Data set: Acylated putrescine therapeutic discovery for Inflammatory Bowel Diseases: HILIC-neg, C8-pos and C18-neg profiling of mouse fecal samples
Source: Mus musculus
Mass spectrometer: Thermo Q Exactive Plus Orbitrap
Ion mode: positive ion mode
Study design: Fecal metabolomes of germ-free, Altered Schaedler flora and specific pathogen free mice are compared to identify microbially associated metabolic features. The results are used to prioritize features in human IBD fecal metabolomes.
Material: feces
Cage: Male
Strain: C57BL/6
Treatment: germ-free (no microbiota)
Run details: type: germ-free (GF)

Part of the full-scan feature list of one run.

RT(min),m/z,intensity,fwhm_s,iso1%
5.54,383.256,8.1e5,4,21
5.54,356.279,3.8e5,4,-
5.54,506.882,1.9e5,4,36
5.55,580.365,7.6e5,4,33
5.55,697.559,4.3e5,5,-
5.55,328.293,4.1e5,5,-
5.55,249.185,3.4e5,8,18
5.55,687.996,2.3e5,7,54
5.55,402.338,2.1e5,4,25
5.55,484.868,2.0e5,4,-
5.56,506.380,3.1e5,4,-
5.57,376.342,6.1e5,5,-
5.57,462.353,3.8e5,5,54
5.57,484.367,3.5e5,3,16
5.57,665.481,2.2e5,7,77
5.58,440.340,4.2e5,3,57
5.58,238.067,4.1e5,22,14
5.58,393.278,3.6e5,5,22
5.58,761.483,3.3e5,3,50
5.58,862.647,2.1e5,4,50
5.58,818.620,3.2e5,5,51
5.58,418.327,3.0e5,4,44
5.58,435.269,2.0e5,2,33
5.59,325.211,3.3e5,4,21
5.59,421.254,2.9e5,5,23
5.59,572.369,2.0e5,3,35
5.59,774.594,5.2e5,4,53
5.60,686.542,9.3e5,4,46
5.60,730.568,8.0e5,4,40
5.60,412.379,4.4e5,3,28
5.60,379.263,3.8e5,6,-
5.60,396.314,1.7e5,4,-
5.61,573.417,1.1e6,4,38
5.61,355.216,9.9e5,5,21
5.61,327.221,7.6e5,5,-
5.61,278.245,5.6e5,7,17
5.61,341.200,5.2e5,5,19
5.61,377.198,4.9e5,5,22
5.61,641.404,4.1e5,5,-
5.61,635.387,3.1e5,3,37
5.61,313.205,3.0e5,5,23
5.61,845.622,2.9e5,3,69
5.61,404.316,2.8e5,3,27
5.61,369.199,2.6e5,5,-
5.61,807.675,2.0e5,3,59
5.61,851.639,3.0e5,3,62
5.61,354.232,2.8e5,5,-
5.62,598.432,2.1e5,3,37
5.62,235.019,1.6e5,4,-
5.62,324.290,1.1e6,4,21
5.62,329.245,7.5e5,3,25
5.62,371.316,5.8e5,4,18
5.62,353.304,1.8e5,4,-
5.62,328.224,1.7e5,5,-
5.63,393.298,6.5e5,4,25
5.63,351.227,6.4e5,3,25
5.63,328.321,4.8e5,4,25
5.63,490.374,4.7e5,4,30
5.63,350.305,3.7e5,5,25
5.63,508.319,1.6e5,3,36
5.63,491.292,1.0e6,3,31
5.63,513.274,4.5e5,2,27
5.64,511.440,4.1e5,5,19
5.64,227.183,3.2e5,14,-
5.65,266.173,1.1e6,8,16
5.65,492.324,3.4e5,4,37
5.65,475.297,3.2e5,3,31
5.65,445.185,1.7e5,8,-
5.66,466.410,1.1e6,4,28
5.66,237.075,8.5e5,22,6
5.66,431.169,2.8e5,8,30
5.66,586.416,2.2e5,3,-
5.66,577.398,2.1e5,5,97
5.66,497.279,1.8e5,3,-
5.66,499.157,1.8e5,9,-
5.66,332.316,1.8e5,6,-
5.66,370.332,1.6e5,6,-
5.66,317.305,1.0e6,4,19
5.66,422.384,6.7e5,4,27
5.66,315.289,3.8e5,4,21
5.66,256.227,2.9e5,11,16
5.66,368.316,2.0e5,12,27
5.66,506.340,1.8e5,3,39
5.66,392.313,1.7e5,9,-
5.66,243.195,3.4e5,5,15
5.66,334.332,3.1e5,5,22
5.66,362.303,3.0e5,4,30
5.66,378.358,3.0e5,4,25
5.66,353.245,2.8e5,3,24
5.66,221.175,2.0e5,4,-
5.66,771.646,1.7e5,2,54
5.67,259.190,1.7e5,5,-
5.67,250.178,6.2e5,5,15
5.67,669.614,2.7e5,4,57
5.67,566.349,2.6e5,7,37
5.67,557.065,2.3e5,6,99
5.67,804.568,1.6e5,6,82
5.68,348.290,5.4e5,4,25
5.68,782.554,2.3e5,7,74
5.68,399.251,2.2e5,7,32
